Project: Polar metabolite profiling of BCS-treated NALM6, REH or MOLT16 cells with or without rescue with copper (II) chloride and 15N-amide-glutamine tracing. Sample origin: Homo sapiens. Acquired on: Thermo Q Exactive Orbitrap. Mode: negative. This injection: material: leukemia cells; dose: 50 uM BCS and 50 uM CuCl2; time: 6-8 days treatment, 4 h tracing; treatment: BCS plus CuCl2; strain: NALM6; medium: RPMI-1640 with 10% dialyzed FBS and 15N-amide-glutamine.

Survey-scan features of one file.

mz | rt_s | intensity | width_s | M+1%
216.934 | 214 | 5.1e5 | 28 | -
124.053 | 214 | 4.7e5 | 6 | -
82.041 | 214 | 4.5e5 | 4 | -
122.038 | 214 | 4.0e5 | 6 | -
83.014 | 214 | 3.9e5 | 16 | -
95.025 | 214 | 3.7e5 | 6 | -
151.053 | 214 | 2.7e5 | 29 | -
213.964 | 214 | 2.4e5 | 12 | -
492.878 | 214 | 2.1e5 | 4 | -
196.962 | 214 | 1.7e5 | 9 | -
178.985 | 214 | 1.7e5 | 6 | -
230.956 | 214 | 1.7e5 | 6 | -
198.978 | 215 | 1.4e6 | 12 | -
214.973 | 215 | 7.8e5 | 13 | -
426.914 | 215 | 6.9e5 | 7 | -
322.981 | 215 | 6.2e5 | 5 | -
87.009 | 215 | 6.2e5 | 29 | -
220.020 | 215 | 5.7e5 | 3 | -
378.989 | 215 | 5.6e5 | 6 | -
268.047 | 215 | 5.1e5 | 7 | 14
447.975 | 215 | 4.9e5 | 3 | -
152.984 | 215 | 4.8e5 | 12 | -
127.005 | 215 | 4.5e5 | 15 | -
426.698 | 215 | 3.8e5 | 5 | -
85.030 | 215 | 3.0e5 | 46 | -
426.985 | 215 | 2.2e5 | 16 | -
169.989 | 215 | 2.1e5 | 9 | -
115.005 | 217 | 5.3e5 | 25 | -
366.989 | 217 | 5.0e5 | 10 | -
84.976 | 217 | 2.1e5 | 13 | -
187.961 | 218 | 4.4e5 | 23 | -
153.989 | 218 | 4.4e5 | 18 | -
854.883 | 220 | 2.1e6 | 6 | 43
340.954 | 220 | 2.0e6 | 3 | 10
294.961 | 220 | 1.8e6 | 15 | -
824.909 | 220 | 1.4e6 | 10 | -
426.962 | 220 | 1.0e6 | 11 | -
167.990 | 220 | 9.1e5 | 50 | -
153.068 | 220 | 7.3e5 | 19 | -
139.965 | 220 | 6.8e5 | 26 | -
461.910 | 220 | 6.1e5 | 7 | -
426.705 | 220 | 4.6e5 | 13 | -
426.977 | 220 | 4.5e5 | 16 | -
426.899 | 220 | 4.5e5 | 12 | -
766.541 | 220 | 4.4e5 | 6 | -
192.031 | 220 | 4.2e5 | 15 | -
427.178 | 220 | 3.9e5 | 6 | -
126.987 | 220 | 3.6e5 | 10 | -
106.737 | 220 | 3.5e5 | 13 | -
111.988 | 220 | 2.6e5 | 19 | -
127.978 | 220 | 2.6e5 | 9 | -
431.932 | 220 | 2.6e5 | 12 | -
140.973 | 220 | 2.2e5 | 19 | -
426.994 | 220 | 1.9e5 | 10 | -
263.955 | 220 | 1.8e5 | 13 | -
139.991 | 221 | 2.7e6 | 6 | -
170.959 | 221 | 2.2e6 | 64 | -
106.042 | 221 | 1.5e6 | 4 | -
200.957 | 221 | 6.4e5 | 38 | -
290.958 | 221 | 4.2e5 | 20 | -
454.969 | 221 | 3.8e5 | 4 | -
165.994 | 221 | 3.6e5 | 47 | -
127.969 | 221 | 3.2e5 | 18 | -
182.996 | 221 | 3.0e5 | 7 | -
184.895 | 221 | 2.9e5 | 10 | -
80.981 | 221 | 2.7e5 | 21 | -
126.991 | 221 | 2.5e5 | 10 | -
255.063 | 221 | 1.7e5 | 6 | -
258.094 | 223 | 9.2e5 | 4 | -
92.998 | 223 | 2.2e5 | 15 | -
123.010 | 224 | 3.1e6 | 63 | -
289.954 | 224 | 3.0e6 | 58 | -
185.962 | 224 | 1.2e6 | 39 | -
94.996 | 224 | 9.0e5 | 10 | -
190.971 | 224 | 8.8e5 | 22 | -
226.010 | 224 | 7.4e5 | 4 | -
395.180 | 224 | 5.4e5 | 6 | -
166.056 | 224 | 4.6e5 | 150 | -
120.011 | 224 | 4.3e5 | 9 | -
141.021 | 224 | 4.0e5 | 38 | -
108.977 | 224 | 3.8e5 | 23 | -
261.990 | 224 | 3.7e5 | 3 | -
335.948 | 224 | 3.4e5 | 13 | -
84.976 | 224 | 3.1e5 | 9 | -
339.961 | 225 | 1.5e6 | 8 | -
618.956 | 225 | 1.5e6 | 6 | -
520.964 | 225 | 1.4e6 | 3 | -
394.756 | 225 | 1.4e6 | 2 | -
321.985 | 225 | 1.2e6 | 3 | -
395.000 | 225 | 1.1e6 | 7 | -
430.929 | 225 | 8.5e5 | 16 | -
395.008 | 225 | 5.9e5 | 10 | -
427.167 | 225 | 4.0e5 | 4 | -
395.170 | 225 | 1.1e6 | 6 | -
87.885 | 225 | 8.7e5 | 9 | -
92.014 | 225 | 6.8e5 | 29 | -
191.021 | 225 | 3.6e5 | 29 | -
256.238 | 225 | 3.1e5 | 7 | -
258.873 | 225 | 2.0e5 | 6 | -
156.967 | 227 | 7.8e5 | 31 | -
